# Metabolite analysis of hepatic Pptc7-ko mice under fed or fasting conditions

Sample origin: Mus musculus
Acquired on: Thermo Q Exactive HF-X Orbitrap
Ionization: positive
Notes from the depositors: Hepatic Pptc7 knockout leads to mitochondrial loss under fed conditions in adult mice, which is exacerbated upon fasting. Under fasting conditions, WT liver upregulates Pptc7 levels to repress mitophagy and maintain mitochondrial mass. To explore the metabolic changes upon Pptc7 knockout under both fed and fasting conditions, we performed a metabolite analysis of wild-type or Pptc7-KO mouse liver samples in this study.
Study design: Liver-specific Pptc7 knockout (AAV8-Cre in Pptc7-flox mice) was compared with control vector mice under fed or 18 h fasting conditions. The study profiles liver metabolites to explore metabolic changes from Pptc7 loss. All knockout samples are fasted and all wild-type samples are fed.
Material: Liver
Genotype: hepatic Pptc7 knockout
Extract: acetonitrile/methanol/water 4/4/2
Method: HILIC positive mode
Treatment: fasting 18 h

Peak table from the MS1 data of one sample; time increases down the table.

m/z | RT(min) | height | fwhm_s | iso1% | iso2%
322.1067 | 10.46 | 1.7e6 | 4 | 12 | -
230.0448 | 10.46 | 3.1e5 | 4 | - | -
170.0325 | 10.47 | 1.1e6 | 5 | - | -
794.5234 | 10.47 | 7.8e5 | 7 | 66 | -
176.0408 | 10.47 | 6.7e5 | 4 | - | -
185.9598 | 10.47 | 5.8e5 | 7 | - | -
248.1127 | 10.47 | 5.7e5 | 4 | - | -
285.1280 | 10.47 | 5.6e5 | 3 | - | -
190.1298 | 10.47 | 4.3e5 | 4 | - | -
297.1112 | 10.47 | 3.9e5 | 3 | - | -
344.0884 | 10.47 | 3.8e5 | 4 | - | -
87.0794 | 10.47 | 3.4e5 | 6 | - | -
131.3061 | 10.47 | 3.2e5 | 6 | - | -
177.0745 | 10.47 | 3.2e5 | 4 | - | -
307.1099 | 10.47 | 3.1e5 | 3 | - | -
232.1543 | 10.47 | 2.8e5 | 23 | - | -
318.3003 | 10.47 | 2.8e5 | 26 | - | -
210.0541 | 10.48 | 5.9e5 | 7 | - | -
332.2066 | 10.50 | 1.6e6 | 7 | 17 | -
132.4493 | 10.50 | 1.2e6 | 3 | - | -
131.7056 | 10.50 | 1.2e6 | 4 | - | -
204.1595 | 10.51 | 4.9e5 | 5 | - | -
132.1049 | 10.51 | 4.0e5 | 2 | - | -
185.9598 | 10.52 | 1.7e6 | 2 | - | -
176.1281 | 10.52 | 1.6e6 | 5 | 8 | -
100.0874 | 10.52 | 1.5e6 | 8 | - | -
131.0817 | 10.52 | 1.4e6 | 4 | - | -
278.1419 | 10.52 | 9.8e5 | 4 | - | -
143.0816 | 10.52 | 8.7e5 | 5 | - | -
79.9903 | 10.52 | 6.3e5 | 3 | - | -
376.2329 | 10.52 | 4.7e5 | 4 | - | -
265.0850 | 10.52 | 2.9e5 | 4 | - | -
140.0682 | 10.53 | 2.9e6 | 7 | 5 | -
105.0427 | 10.53 | 2.4e6 | 4 | 6 | -
217.1183 | 10.53 | 1.8e6 | 3 | - | -
211.0123 | 10.53 | 1.2e6 | 2 | - | -
190.0709 | 10.53 | 9.8e5 | 4 | - | -
406.0711 | 10.53 | 9.4e5 | 4 | - | -
316.9822 | 10.53 | 8.4e5 | 2 | - | -
156.0420 | 10.53 | 7.9e5 | 2 | - | -
234.0349 | 10.53 | 6.3e5 | 5 | - | -
463.9792 | 10.53 | 5.8e5 | 4 | - | -
227.1251 | 10.53 | 5.2e5 | 8 | - | -
90.0919 | 10.53 | 4.8e5 | 5 | - | -
257.1471 | 10.53 | 4.3e5 | 2 | - | -
708.5122 | 10.53 | 4.0e5 | 6 | 50 | -
470.0472 | 10.53 | 4.0e5 | 4 | - | -
780.5520 | 10.53 | 3.6e5 | 3 | - | -
138.0581 | 10.54 | 8.4e5 | 9 | - | -
148.0968 | 10.54 | 8.4e5 | 5 | - | -
120.0478 | 10.54 | 3.6e5 | 5 | - | -
88.0763 | 10.56 | 3.0e6 | 12 | 5 | -
191.1025 | 10.56 | 9.8e5 | 4 | - | -
297.1056 | 10.56 | 3.1e5 | 2 | - | -
226.0685 | 10.57 | 1.3e6 | 4 | - | -
283.0834 | 10.57 | 1.2e6 | 3 | - | -
198.0695 | 10.57 | 1.1e6 | 4 | - | -
215.0962 | 10.57 | 7.1e5 | 5 | - | -
374.2172 | 10.57 | 4.9e5 | 6 | - | -
111.0920 | 10.57 | 4.6e5 | 34 | - | -
289.1188 | 10.57 | 4.0e5 | 3 | - | -
441.1415 | 10.57 | 3.9e5 | 3 | - | -
384.1143 | 10.57 | 3.6e5 | 3 | - | -
251.0695 | 10.57 | 3.1e6 | 5 | - | -
479.1507 | 10.57 | 2.5e6 | 3 | 23 | -
411.1630 | 10.57 | 1.7e6 | 3 | 21 | 10
246.0908 | 10.57 | 1.6e6 | 5 | - | -
228.0979 | 10.57 | 1.5e6 | 5 | 13 | -
361.1651 | 10.57 | 1.4e6 | 5 | - | -
199.1012 | 10.57 | 1.3e6 | 3 | 15 | -
243.0909 | 10.57 | 7.3e5 | 5 | - | -
174.1126 | 10.57 | 6.5e5 | 5 | - | -
229.8670 | 10.57 | 5.7e5 | 4 | - | -
220.1056 | 10.57 | 5.4e5 | 4 | - | -
227.1140 | 10.57 | 5.3e5 | 5 | - | -
328.1754 | 10.57 | 5.1e5 | 8 | - | -
102.0666 | 10.57 | 4.8e5 | 4 | - | -
184.0903 | 10.58 | 2.8e6 | 5 | 9 | -
497.1405 | 10.58 | 1.0e6 | 4 | - | -
228.0803 | 10.58 | 8.7e5 | 5 | - | -
206.0851 | 10.58 | 7.7e5 | 4 | - | -
688.2740 | 10.58 | 7.5e5 | 3 | 30 | -
174.0308 | 10.58 | 5.4e5 | 3 | - | -
271.1399 | 10.58 | 3.5e5 | 5 | - | -
710.2547 | 10.58 | 3.4e5 | 3 | - | -
104.0823 | 10.58 | 3.3e5 | 4 | - | -
208.0877 | 10.58 | 3.0e5 | 5 | - | -
253.0750 | 10.58 | 2.9e5 | 5 | - | -
379.1215 | 10.59 | 3.0e6 | 3 | 13 | -
233.1130 | 10.59 | 2.4e6 | 5 | 12 | -
381.1371 | 10.59 | 2.2e6 | 3 | 12 | -
229.1295 | 10.59 | 9.9e5 | 5 | - | -
832.1145 | 10.59 | 8.9e5 | 3 | 22 | -
259.0858 | 10.59 | 7.6e5 | 5 | - | -
686.2570 | 10.59 | 7.2e5 | 3 | 35 | -
517.1897 | 10.59 | 7.1e5 | 3 | - | -
473.1639 | 10.59 | 5.8e5 | 3 | - | -
159.0764 | 10.59 | 5.3e5 | 5 | - | -
95.0609 | 10.59 | 4.8e5 | 7 | - | -
168.1131 | 10.59 | 4.8e5 | 6 | - | -
